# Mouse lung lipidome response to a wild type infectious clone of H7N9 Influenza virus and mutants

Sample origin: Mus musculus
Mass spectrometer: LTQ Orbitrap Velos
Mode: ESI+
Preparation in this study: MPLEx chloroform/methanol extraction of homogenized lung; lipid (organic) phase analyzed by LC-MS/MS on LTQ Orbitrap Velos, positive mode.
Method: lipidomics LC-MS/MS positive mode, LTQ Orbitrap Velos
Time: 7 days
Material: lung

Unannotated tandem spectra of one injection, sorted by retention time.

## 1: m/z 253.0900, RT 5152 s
strong (>30%): 211.0266 235.2151
medium (5-30%): 168.9831 179.1495 193.0728 195.0686 207.2404 217.2318
weak (<5%): 113.0410 123.0993 125.0780 137.1199 147.1078 151.1311 153.1395 165.1901 175.1159 177.1443 181.0553 183.1284 189.1718 194.1026 196.2332 197.2045 209.2599 210.2214 225.1978 236.2365

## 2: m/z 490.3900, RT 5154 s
strong (>30%): 391.2738 430.3481 445.3522 455.0679 472.4771 473.3110
medium (5-30%): 123.1081 169.0435 180.1410 195.0689 225.1253 255.1560 307.2042 309.1708 321.3144 329.3305 334.3954 360.2349 390.4214 403.2939 404.4651 405.3144 414.2384 418.3037 427.2462 431.4216 432.4416 433.3843 434.4428 435.1578 446.4113 449.9655 454.2932 462.5067
weak (<5%): 311.2752 455.9995

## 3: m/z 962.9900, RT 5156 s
strong (>30%): 905.0111 927.8445 944.8313 945.8058
medium (5-30%): 282.9225 409.9219 425.2437 495.3030 521.1230 577.4342 609.4498 661.5918 674.7418 691.5243 727.7952 755.5671 763.5017 774.5916 778.7196 789.6234 790.5171 820.8167 827.7408 843.6345 862.5476 875.2214 881.9315 889.5975 902.6423 903.9293 915.8224 917.6581 919.1516 927.1177 930.2327 936.0635

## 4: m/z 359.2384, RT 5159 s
strong (>30%): 271.1462 299.2575 341.1935 342.1973
medium (5-30%): 123.0448 137.0698 149.0229 164.9990 169.0530 179.0984 191.0827 197.0940 203.2470 211.1343 213.0417 223.9068 231.1826 235.2015 237.0984 255.1766 256.1400 266.2858 267.1606 283.0787 285.0974 287.2276 300.1890 301.0547 303.2595 313.7967 317.0653 323.3247 327.3542
weak (<5%): 112.9927 187.0964 243.2929

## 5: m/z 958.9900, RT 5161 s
strong (>30%): 898.8519 899.8434 901.0236 941.0369 942.0118
medium (5-30%): 407.1783 524.4432 579.8783 589.5278 658.7432 682.3879 705.4551 713.2780 718.8850 765.5353 773.3833 790.1411 797.4597 798.7654 800.8220 828.4868 839.9954 840.8068 858.8407 860.8677 870.9757 873.6484 885.4449 896.0194 896.9395 897.7294 901.9731 913.0801 916.8503 923.0427 927.7700

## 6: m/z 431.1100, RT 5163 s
strong (>30%): 98.9838 208.9519
medium (5-30%): 210.9489 316.9246 320.9182
weak (<5%): 100.1118 123.0410 149.0443 209.0769 227.0399 311.2943 318.9213 343.0143 359.0277 360.0270 361.0245

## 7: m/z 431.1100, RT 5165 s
strong (>30%): 237.0329 318.9287 320.9055
medium (5-30%): 208.9267 211.0107 321.8894 343.1119 371.2749 412.3390 413.3045
weak (<5%): 98.9361 125.1024 195.0835 223.0975 237.8434 249.1120 255.1355 259.1786 273.1220 283.2617 289.0912 299.2205 307.2941 311.3682 317.1350 320.0369 341.0943 342.0184 344.0077 357.2512 367.3662 368.2628 373.3072 385.4044 395.3050 414.2577

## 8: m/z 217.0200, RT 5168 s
strong (>30%): 157.0733 173.0706 175.9815 199.0713
medium (5-30%): 97.1147 114.1198 115.1058 129.0759 147.1423 155.0549 158.0541 159.1602 175.0948 183.1145 185.2112 189.1439 200.1330
weak (<5%): 85.0336 107.1132 108.9677 117.1087 130.0876 133.0023 135.1320 143.1784 154.0632 156.0285 171.1258 173.9149 186.9852 188.1204 197.9568 207.1773

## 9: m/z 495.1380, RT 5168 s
strong (>30%): 259.0638
medium (5-30%): 383.1390 439.2016
weak (<5%): 156.9601 217.0172 327.0768

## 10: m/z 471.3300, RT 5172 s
strong (>30%): 453.3347 454.3730
medium (5-30%): 123.0768 181.0942 209.1236 211.0385 223.0947 237.1038 251.1219 252.9879 255.1292 270.2106 271.1419 281.1097 283.2167 295.1611 297.1718 309.1214 311.1261 323.1435 325.1614 330.1472 331.1227 337.1913 339.1657 341.1780 359.2331 383.1892 397.1169 411.2086 412.1880 413.3646 427.2612 429.2473 435.2225 437.3890

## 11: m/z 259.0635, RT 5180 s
strong (>30%): 199.1846 217.0189 241.0316 242.1648
medium (5-30%): 137.1329 145.1201 149.1335 156.9424 163.2134 185.1591 201.0284 203.2014 215.1758 223.2804 231.2301
weak (<5%): 89.1065 123.0163 125.0256 135.0165 147.0533 153.1879 155.1337 169.0926 177.1736 179.1886 179.9608 202.1951 206.2082 211.1208 229.0355

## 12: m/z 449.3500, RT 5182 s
strong (>30%): 141.1000 142.1191 290.1692 291.1369 309.2564 389.3298 431.3533
medium (5-30%): 85.0630 86.0943 100.1242 143.1550 289.3260 307.2837 308.1622 361.2286 391.2864 403.2171 413.4299 430.6541 432.2729 433.0882
weak (<5%): 123.0972 148.9894 150.0868 151.1627 265.2532 287.2737 319.2967 321.2286 335.2904 343.2431 349.3482 373.3176 375.2766 390.1777 405.2634

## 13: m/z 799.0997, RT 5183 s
strong (>30%): 739.6372 780.8148 781.7600
medium (5-30%): 184.0907 379.2993 411.1451 423.2383 517.5609 523.5374 524.5799 525.5125 537.3615 547.4615 565.7732 567.3976 571.4757 605.2454 637.4694 657.6908 669.4948 699.6149 700.9523 710.6926 711.6984 724.5717 725.6359 737.7725 738.6154 740.6931 741.6837 753.6420 755.6718 756.7632 763.5460 764.3242 783.1028

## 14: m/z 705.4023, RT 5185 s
strong (>30%): 184.0723 259.0634
medium (5-30%): 123.0409 181.0822 195.0977 327.0790 453.2184 469.3266 579.3593
weak (<5%): 139.1027 226.9319 239.1239 391.7392 444.3578 486.8619 507.3981 580.5659 631.4185

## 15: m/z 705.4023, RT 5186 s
strong (>30%): 259.0356 469.3647
medium (5-30%): 184.0266 579.4750 645.5189 647.5226 686.9190 687.7253
weak (<5%): 259.7278 329.2563 385.2274 387.2747 425.4349 459.3665 461.3772 470.3031 473.4207 501.4118 515.2197 517.4727 537.6378 543.4175 547.3913 557.3460 559.3994 564.6307 573.6053 585.4904 591.5605 605.3599 617.6227 631.6401 643.6611 661.5454 669.7592 688.7409

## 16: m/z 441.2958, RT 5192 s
strong (>30%): 269.2042 283.1954 311.0797 315.2445 353.2266 381.1629 383.1927 423.3525 424.3763
medium (5-30%): 123.0572 129.0052 179.1130 181.1262 185.1147 193.1007 195.1644 205.1749 221.0738 223.2330 237.1855 251.1544 253.0981 255.1750 259.1515 267.0482 287.2964 293.1650 309.1674 325.2583 363.4117 367.1801 395.3888 396.3621 399.3080 405.2494 422.4998

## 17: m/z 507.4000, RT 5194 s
strong (>30%): 462.3795 489.4548
medium (5-30%): 349.2631 377.2173 419.3181 445.4575 447.2648 448.3731 449.3665 450.1311 461.4629 471.2782 488.5969 490.5009
weak (<5%): 221.1374 225.0009 251.1707 253.1508 271.1098 307.2483 319.3625 321.3247 335.1443 351.2989 359.7716 375.3022 393.3503 405.4228 407.2364 408.3073 425.1121 429.4885 433.3979 463.4219 472.4502 499.4901

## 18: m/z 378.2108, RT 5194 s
strong (>30%): 95.0855 109.1002 113.0601 115.0764 123.0799 137.8585 149.1590 164.1055 230.0909 254.1609 271.2466 293.1058 337.0523 342.2515 360.2775
medium (5-30%): 115.0826

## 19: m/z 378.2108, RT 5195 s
strong (>30%): 318.2308 360.3129 361.2240
medium (5-30%): 97.0816 99.0782 101.1066 111.1061 113.0627 115.0306 123.0825 141.1033 155.0542 157.0404 165.0734 191.1231 248.1782 289.2023 291.2480 293.1961 315.2212 319.0506 320.1965 321.2036 332.1776 333.2673 334.2186 336.0702 342.2368 343.1880 359.3329 363.0927
weak (<5%): 85.1023 169.1313 177.0789 279.1873 322.2156

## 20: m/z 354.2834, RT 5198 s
strong (>30%): 103.0662 175.0788 337.2506
weak (<5%): 294.2190 335.2902

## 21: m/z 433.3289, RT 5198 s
strong (>30%): 98.9838 149.0226
medium (5-30%): 208.9520 210.9489
weak (<5%): 100.1116 100.9880 109.1006 158.0657 176.9087 212.9465 238.9989 280.8230

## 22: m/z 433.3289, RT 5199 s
strong (>30%): 127.0736 141.0771 275.0668 289.1221 293.1567 320.9545 322.9392
medium (5-30%): 99.0898 148.9951 210.9540 307.1693 318.9801 373.1346 415.3707 416.2790
weak (<5%): 151.1525 166.9966 208.9255 239.0138 279.2506 287.3074 291.2748 303.1295 321.9554 323.8945 345.3030 359.1853 371.3572 374.2244 375.3842 377.1597 389.4339 391.4024 397.3879 414.3877 424.6780

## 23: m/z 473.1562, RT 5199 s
strong (>30%): 116.9674 195.0348
medium (5-30%): 103.0748 123.0410 181.0822 209.0773 237.0814 255.1172 267.1184 296.9400 305.0921 325.1595 361.1567 417.2183
weak (<5%): 100.1106 134.9777 137.0561 152.9869 172.8738 183.0635 193.0845 195.0977 197.0768 223.8495 237.1086 239.1208 253.1408 281.1346 313.1571 326.7061 327.3685 333.7944 341.1551 348.9359 389.7376 430.9874

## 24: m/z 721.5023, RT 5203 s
strong (>30%): 184.0722
medium (5-30%): 123.0410 181.0828 185.0764 661.9165
weak (<5%): 93.0453 96.8873 99.0385 124.9051 157.1689 161.1678 165.0037 173.1938 195.0961 197.0760 258.9087 307.3075 413.8726 414.0877 420.7755 429.2807 628.8278 699.5615

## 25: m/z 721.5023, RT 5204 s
strong (>30%): 183.9827 647.3844 661.4872 703.5685
medium (5-30%): 437.2029 447.3721 461.3134 473.3450 475.3441 477.4154 489.4941 493.3167 505.2447 517.2885 521.5006 529.2896 531.3942 533.4327 547.1895 573.3462 575.5273 589.4674 591.2325 597.5388 605.4124 623.6149 633.4865 643.6483 663.4508 665.5430 675.5671 676.7164 677.5057 687.4343 702.5695 704.5923

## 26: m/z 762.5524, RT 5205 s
strong (>30%): 100.1118 184.0723
medium (5-30%): 495.2631 551.3254 607.3888
weak (<5%): 124.9991 185.0762 186.0767 663.4464

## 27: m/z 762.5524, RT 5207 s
strong (>30%): 663.4689
medium (5-30%): 184.0007 607.3743 744.6859
weak (<5%): 184.9989 283.0723 577.6090 608.4247 621.6200 638.7421 664.4183 674.5428 699.5516 700.7268 702.5847 704.7179 717.5608 719.5892 743.9215 745.6404

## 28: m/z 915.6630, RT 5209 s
strong (>30%): 469.3375
medium (5-30%): 897.9253
weak (<5%): 455.3228 470.1138 483.4196 685.6139 699.5914 727.6785 729.6023 741.4941 745.6190 753.3052 769.5293 785.6981 795.8650 827.9778 829.9409 830.6456 833.9438 841.7893 853.1736 855.8212 856.9762 857.8923 867.9497 871.9731 879.9125 882.0299 897.0132 898.9242

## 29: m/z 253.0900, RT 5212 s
strong (>30%): 108.9261 168.9832
medium (5-30%): 100.1118 116.9675 126.9365 132.9623 150.9729 195.0350 211.0299
weak (<5%): 95.0852 109.0649 109.1009 111.0799 123.0411 123.0797 123.1162 125.0956 135.1166 137.0955 137.1314 149.1316 150.9544 177.1268 179.0668 193.0021 193.0187 193.1220 193.1565 195.0993 197.1170 211.1526 217.1576 235.1292 235.1445 235.1666 235.2021

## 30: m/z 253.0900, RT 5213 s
strong (>30%): 211.0122 235.1364
medium (5-30%): 151.0384 169.0011 193.0623 195.0227 197.1653 207.1667 217.2585 235.9753
weak (<5%): 97.1177 109.1067 111.1225 115.0665 123.0744 125.1301 127.1245 139.0765 141.1063 143.0629 147.1367 153.1701 155.1496 165.0362 167.1844 175.0753 177.1851 179.1351 189.2226 194.1224 196.1490 225.2349
